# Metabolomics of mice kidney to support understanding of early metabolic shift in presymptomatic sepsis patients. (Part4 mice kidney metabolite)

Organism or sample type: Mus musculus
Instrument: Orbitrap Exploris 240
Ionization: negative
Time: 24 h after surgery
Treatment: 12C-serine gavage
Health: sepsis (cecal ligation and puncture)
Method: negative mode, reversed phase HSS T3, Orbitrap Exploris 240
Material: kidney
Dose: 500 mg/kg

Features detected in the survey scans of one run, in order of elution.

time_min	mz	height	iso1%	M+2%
4.72	134.988	7.9e4	-	-
4.72	153.913	7.8e4	-	-
4.72	257.914	7.7e4	-	-
4.72	123.878	7.6e4	-	-
4.72	231.871	7.5e4	-	-
4.72	213.873	7.4e4	-	-
4.72	168.836	7.3e4	-	-
4.72	119.908	6.1e4	-	-
4.73	161.046	2.3e5	-	-
4.73	249.934	1.5e5	-	-
4.73	213.124	9.6e4	-	-
4.73	259.962	7.0e4	-	-
4.73	285.909	6.4e4	-	-
4.75	249.091	3.4e5	10	-
4.75	201.088	2.7e5	7	-
4.75	382.173	8.4e4	-	-
4.75	337.980	7.9e4	-	-
4.76	187.109	4.3e5	-	-
4.76	331.060	2.0e5	14	63
4.76	321.031	1.3e5	-	-
4.76	316.151	1.3e5	-	-
4.76	345.128	1.1e5	-	-
4.76	320.023	9.9e4	-	-
4.76	330.052	9.6e4	-	-
4.76	359.994	9.0e4	-	-
4.76	379.006	6.7e4	-	-
4.76	357.055	6.6e4	-	-
4.76	314.058	6.5e4	-	-
4.76	347.104	6.2e4	-	-
4.76	434.016	6.0e4	-	-
4.76	374.062	5.8e4	-	-
4.76	299.122	5.7e4	-	-
4.76	354.004	5.6e4	-	-
4.77	126.881	1.7e5	-	-
4.77	164.836	1.4e5	-	-
4.77	373.173	9.2e4	17	-
4.78	170.871	1.4e5	-	-
4.78	183.848	1.3e5	-	-
4.78	128.878	1.1e5	-	-
4.78	136.863	9.5e4	-	-
4.78	238.858	8.2e4	-	-
4.78	298.070	7.6e4	-	-
4.78	189.858	7.0e4	-	-
4.78	248.887	6.8e4	-	-
4.79	231.099	1.1e5	-	-
4.79	185.845	8.3e4	-	-
4.80	301.131	3.2e5	29	-
4.80	274.141	2.0e5	13	-
4.80	461.909	1.9e5	-	-
4.80	320.065	1.4e5	-	-
4.80	436.969	9.3e4	-	-
4.80	463.906	9.3e4	-	-
4.80	471.938	6.1e4	-	-
4.81	346.162	1.1e5	-	-
4.82	286.189	1.9e5	14	-
4.84	219.845	2.3e5	-	-
4.84	257.819	1.0e5	-	-
4.84	255.822	1.0e5	-	-
4.84	443.263	6.6e4	-	-
4.85	100.934	3.6e5	-	-
4.85	197.808	1.5e5	-	-
4.85	195.811	9.8e4	-	-
4.85	238.875	8.5e4	-	-
4.85	386.205	6.8e4	-	-
4.85	228.846	6.8e4	-	-
4.85	199.805	6.3e4	-	-
4.85	227.905	5.9e4	-	-
4.86	309.109	3.4e5	-	-
4.86	129.936	2.4e5	-	-
4.86	357.251	1.6e5	-	-
4.86	123.902	1.2e5	-	-
4.86	219.863	1.1e5	-	-
4.86	173.926	1.1e5	-	-
4.86	199.899	9.4e4	-	-
4.86	231.099	9.2e4	-	-
4.86	236.930	8.9e4	-	-
4.86	303.913	7.9e4	-	-
4.86	187.873	7.8e4	-	-
4.86	248.904	7.5e4	-	-
4.86	133.907	7.4e4	-	-
4.86	119.908	6.9e4	-	-
4.86	91.912	6.1e4	-	-
4.87	211.918	1.6e5	-	-
4.87	277.086	1.5e5	13	-
4.87	343.199	9.5e4	-	-
4.87	465.787	8.1e4	34	-
4.87	304.151	6.2e4	-	-
4.88	161.850	1.3e5	-	-
4.88	258.146	1.3e5	-	-
4.88	144.923	1.1e5	-	-
4.88	223.902	8.2e4	-	-
4.88	293.885	7.2e4	-	-
4.90	302.172	1.1e5	-	-
4.90	376.066	9.5e4	-	-
4.90	511.793	9.1e4	-	-
4.90	315.167	8.3e4	-	-
4.90	332.146	6.0e4	-	-
4.91	132.868	2.8e5	-	-
4.92	162.042	1.5e5	-	-
4.92	357.226	9.8e4	-	-
4.92	374.157	7.3e4	-	-
4.93	351.932	3.9e5	11	64
4.93	273.073	2.1e5	-	-
4.93	363.958	1.8e5	-	-
4.93	265.041	1.4e5	-	-
4.93	358.047	1.2e5	-	-
4.93	348.018	1.0e5	-	-
4.93	359.055	8.2e4	-	-
4.93	387.909	7.7e4	-	-
4.93	389.906	7.2e4	16	-
4.93	383.995	6.2e4	-	-
4.93	163.026	5.8e4	-	-
4.94	134.865	2.3e5	-	-
4.94	336.859	1.7e5	-	-
4.94	180.900	1.6e5	-	-
4.94	239.903	1.5e5	-	-
4.94	326.830	7.4e4	-	-
4.95	251.104	3.7e5	14	-
4.95	396.026	1.1e5	-	-
4.95	396.189	1.0e5	-	-
4.95	172.868	1.0e5	-	-
4.95	385.996	1.0e5	-	-
4.95	375.969	9.8e4	-	-
4.95	387.189	8.9e4	-	-
4.95	302.136	7.8e4	-	-
4.95	338.859	5.6e4	-	-
4.97	221.947	2.7e5	-	-
4.97	167.928	9.5e4	-	-
4.97	148.879	7.5e4	-	-
4.97	119.908	6.6e4	-	-
4.97	219.077	6.0e4	-	-
4.98	307.856	1.0e5	-	-
4.98	480.221	8.3e4	-	-
4.98	494.790	6.1e4	22	-
4.99	136.910	1.6e5	-	-
4.99	476.093	1.4e5	-	-
4.99	138.907	5.8e4	-	-
5.00	383.114	2.8e5	-	-
5.00	291.021	1.2e5	-	-
5.00	382.010	1.0e5	-	-
5.00	371.981	1.0e5	-	-
5.00	415.231	9.9e4	-	-
5.00	289.105	9.3e4	-	-
5.00	361.952	9.3e4	-	-
5.00	348.995	8.5e4	-	-
5.01	338.015	3.5e5	-	-
5.01	492.146	3.0e5	-	-
5.01	300.041	2.1e5	-	-
5.01	290.013	1.6e5	-	-
5.01	301.050	1.4e5	-	-
5.01	329.983	9.2e4	-	-
5.01	359.024	6.2e4	-	-
5.02	245.096	1.8e5	-	-
5.03	358.047	1.6e5	-	-
5.03	385.257	1.4e5	-	-
5.03	318.167	1.1e5	-	-
5.03	288.157	7.7e4	-	-
5.03	501.268	5.6e4	-	-
5.04	393.935	2.3e5	-	-
5.04	348.018	2.0e5	-	-
5.04	588.066	1.3e5	-	-
5.04	357.225	1.2e5	-	-
5.04	351.144	9.8e4	-	-
5.04	383.995	8.7e4	-	-
5.04	396.141	7.7e4	-	-
5.04	457.278	6.0e4	-	-
5.04	657.061	5.8e4	-	-
5.04	385.992	5.7e4	-	-
5.06	571.131	3.7e5	23	28
5.06	413.004	3.6e5	15	15
5.06	411.996	3.0e5	-	-
5.06	162.982	2.6e5	-	-
5.06	431.063	2.3e5	14	-
5.06	135.032	2.2e5	-	-
5.06	589.073	2.0e5	25	-
5.06	649.147	1.8e5	-	-
5.06	232.931	1.8e5	14	-
5.06	205.035	1.7e5	-	-
5.06	335.061	1.7e5	-	-
5.06	188.941	1.5e5	-	-
5.06	557.137	1.5e5	22	-
5.06	326.057	1.5e5	-	-
5.06	635.079	1.2e5	-	-
5.06	366.998	1.0e5	-	-
5.06	191.020	1.0e5	-	-
5.06	408.001	1.0e5	-	-
5.06	598.150	9.8e4	-	-
5.06	185.947	8.5e4	-	-
5.06	302.136	7.9e4	-	-
5.06	175.942	7.9e4	-	-
5.06	143.952	7.6e4	-	-
5.06	157.931	7.5e4	-	-
5.06	203.087	6.9e4	-	-
5.06	588.254	6.7e4	-	-
5.06	66.769	6.2e4	-	-
5.06	111.009	6.2e4	-	-
5.06	397.031	6.0e4	-	-
5.06	133.014	6.0e4	-	-
5.06	135.029	5.9e4	-	-
5.07	237.092	4.0e5	-	-
